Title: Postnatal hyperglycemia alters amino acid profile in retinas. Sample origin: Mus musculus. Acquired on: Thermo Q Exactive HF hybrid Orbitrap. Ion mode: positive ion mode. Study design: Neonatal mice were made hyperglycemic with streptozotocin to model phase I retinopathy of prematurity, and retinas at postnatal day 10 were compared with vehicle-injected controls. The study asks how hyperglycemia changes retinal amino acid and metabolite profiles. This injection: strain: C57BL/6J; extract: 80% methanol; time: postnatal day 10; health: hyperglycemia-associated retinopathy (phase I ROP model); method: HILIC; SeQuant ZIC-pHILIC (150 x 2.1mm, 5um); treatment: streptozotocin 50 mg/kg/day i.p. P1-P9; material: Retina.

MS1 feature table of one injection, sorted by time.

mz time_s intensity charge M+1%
283.0739 485 4.8e4 - -
296.1266 485 4.7e4 - -
111.0594 485 3.6e4 - -
87.0269 486 2.1e5 - -
151.0552 486 2.1e5 - -
354.1476 486 1.3e5 - -
194.0842 486 1.1e5 - -
176.1279 486 8.1e4 - -
134.0312 486 8.1e4 - -
91.0548 486 6.0e4 - -
351.1659 486 4.5e4 - -
105.0007 486 4.3e4 - -
130.0691 486 4.2e4 - -
243.0526 487 4.0e5 - -
218.1132 487 1.8e5 - -
133.0037 487 1.6e5 - -
601.3345 487 6.7e4 - -
108.0481 487 5.3e4 - -
104.0343 487 4.6e4 - -
214.1262 487 4.1e4 - -
206.0942 488 4.0e5 - -
295.1284 488 3.0e5 1 15
191.0546 488 2.9e5 - -
188.1180 488 2.1e5 1 14
170.9695 488 1.6e5 - -
142.0650 488 9.3e4 - -
140.0442 488 8.9e4 - -
301.1704 488 8.3e4 - -
238.0740 488 7.3e4 - -
152.0646 488 6.8e4 - -
246.1232 488 6.5e4 - -
191.0844 488 6.3e4 - -
317.1104 488 6.1e4 - -
253.0062 488 5.9e4 - -
336.0871 488 5.7e4 - -
180.0766 488 5.0e4 - -
74.0607 488 4.5e4 - -
327.1656 488 3.7e4 - -
228.0820 490 3.5e5 - -
207.1036 490 3.2e5 - -
416.1846 490 2.7e5 1 23
160.1079 490 2.5e5 - -
261.1440 490 1.8e5 - -
190.0770 490 1.6e5 - -
143.0728 490 1.4e5 - -
391.1262 490 1.1e5 - -
250.0504 490 1.0e5 - -
231.0002 490 9.2e4 - -
228.0975 490 9.0e4 - -
432.1721 490 7.7e4 - -
117.0576 490 7.0e4 - -
250.0639 490 6.9e4 - -
143.0338 490 6.7e4 - -
248.0946 490 6.2e4 - -
230.0953 490 6.0e4 - -
115.0545 490 5.2e4 - -
453.1505 490 4.8e4 - -
245.0506 490 4.4e4 - -
209.0182 491 2.7e5 - -
188.0249 491 2.3e5 - -
156.0375 491 1.6e5 - -
275.1596 491 9.0e4 - -
169.0581 491 7.1e4 - -
175.1522 491 5.9e4 - -
244.0560 491 5.7e4 - -
206.0478 491 5.6e4 - -
529.2624 491 4.2e4 2 62
283.1261 491 3.8e4 - -
171.0630 491 3.6e4 - -
113.0001 492 2.4e5 - -
212.1503 492 8.5e4 - -
200.1756 492 7.8e4 - -
173.0443 492 3.8e4 - -
448.1824 494 2.1e5 1 19
120.0658 494 1.5e5 - -
146.0273 494 4.4e4 - -
154.0262 495 5.1e4 - -
138.0840 495 4.6e4 - -
100.0510 496 1.0e5 - -
470.1645 496 8.0e4 - -
235.0799 496 7.5e4 - -
157.0260 496 4.1e4 - -
236.0725 496 3.7e4 - -
477.1624 498 2.3e5 1 18
246.1576 498 5.8e4 - -
177.0692 498 4.3e4 - -
245.2293 498 4.1e4 - -
282.0482 499 2.5e5 1 8
239.1386 499 1.8e5 - -
227.1134 499 1.5e5 - -
112.0726 499 1.5e5 - -
534.1556 499 1.2e5 1 26
105.0427 499 7.7e4 - -
492.1464 499 7.1e4 - -
145.9855 499 6.6e4 - -
199.0633 499 5.7e4 - -
367.1430 499 4.5e4 - -
158.0576 499 4.4e4 - -
123.0555 501 2.4e5 - -
512.1736 501 1.5e5 1 20
113.1077 501 1.4e5 - -
136.0618 501 1.2e5 - -
173.0419 501 8.7e4 - -
112.0872 501 7.6e4 - -
220.1175 501 7.4e4 - -
233.9144 501 6.3e4 - -
205.1516 501 5.9e4 - -
157.0972 501 5.6e4 - -
268.1036 501 5.5e4 - -
235.9126 501 4.9e4 - -
267.0713 501 4.0e4 - -
98.0718 501 3.9e4 - -
97.0765 501 3.6e4 - -
120.1021 502 3.4e5 - -
455.1802 502 1.2e5 1 24
179.0482 502 5.3e4 - -
138.0253 502 4.2e4 - -
210.0605 502 3.7e4 - -
288.0562 503 2.2e5 1 10
245.0898 503 1.4e5 - -
152.0217 503 5.9e4 - -
94.0405 503 5.0e4 - -
128.9536 505 2.1e5 - -
197.0043 505 7.1e4 - -
348.0658 505 6.8e4 - -
282.0828 505 4.9e4 - -
221.0918 505 3.8e4 - -
114.0917 506 2.6e5 - -
194.0479 506 2.2e5 1 8
112.0298 506 1.3e5 - -
244.0251 506 1.2e5 1 11
113.0479 506 1.1e5 - -
175.0225 506 7.3e4 - -
99.0558 506 4.7e4 - -
395.1051 506 4.1e4 - -
95.0245 506 4.1e4 - -
244.1623 508 1.3e5 - -
97.9919 508 4.8e4 - -
510.1446 508 4.7e4 - -
127.1231 509 3.7e5 - -
205.1179 509 1.1e5 - -
442.1191 509 6.9e4 - -
162.9842 509 4.2e4 - -
267.0583 511 4.8e5 1 9
192.0499 511 1.4e5 - -
276.1073 511 6.4e4 - -
289.0403 511 5.3e4 - -
197.0587 511 3.8e4 - -
356.1460 512 1.2e5 1 22
254.1019 512 6.0e4 - -
418.1079 512 4.7e4 - -
205.0816 512 4.1e4 - -
194.1020 512 3.8e4 - -
245.0764 513 1.6e5 1 13
217.0679 513 1.6e5 1 9
238.0740 513 1.3e5 - -
786.1647 515 8.6e4 - -
212.1123 515 3.8e4 - -
188.1278 515 3.7e4 - -
152.0234 516 5.1e5 1 8
173.9975 516 1.1e5 - -
127.0250 516 7.9e4 - -
152.1239 516 6.7e4 - -
152.0913 517 3.2e5 1 14
158.0446 517 2.2e5 1 8
304.1028 517 6.2e4 - -
378.1327 517 5.8e4 - -
216.0975 517 4.6e4 - -
196.0203 519 4.6e5 - -
215.0648 519 4.4e5 1 7
135.0301 519 2.9e5 1 5
153.0405 519 2.5e5 - -
122.0715 519 1.8e5 - -
430.1566 519 1.3e5 1 18
257.1239 519 1.1e5 - -
347.0695 519 1.1e5 - -
197.0529 519 8.2e4 - -
560.1195 519 6.5e4 - -
192.0103 519 5.6e4 - -
128.0474 519 5.4e4 - -
255.1195 520 4.2e5 - -
155.0100 520 1.8e5 - -
110.0352 520 1.4e5 - -
326.0847 520 1.2e5 - -
341.0615 520 1.0e5 - -
218.0021 520 8.7e4 - -
177.0867 520 5.9e4 - -
363.1441 520 4.8e4 - -
104.0905 521 2.6e5 1 5
104.0523 521 1.8e5 - -
204.0863 521 1.7e5 - -
175.0355 521 1.5e5 - -
127.0758 521 1.2e5 - -
174.0807 521 1.0e5 - -
188.1026 521 6.4e4 - -
191.0156 521 4.3e4 - -
203.1387 522 1.1e5 - -
174.9975 522 5.9e4 - -
193.0829 522 5.6e4 - -
151.9881 522 5.0e4 - -
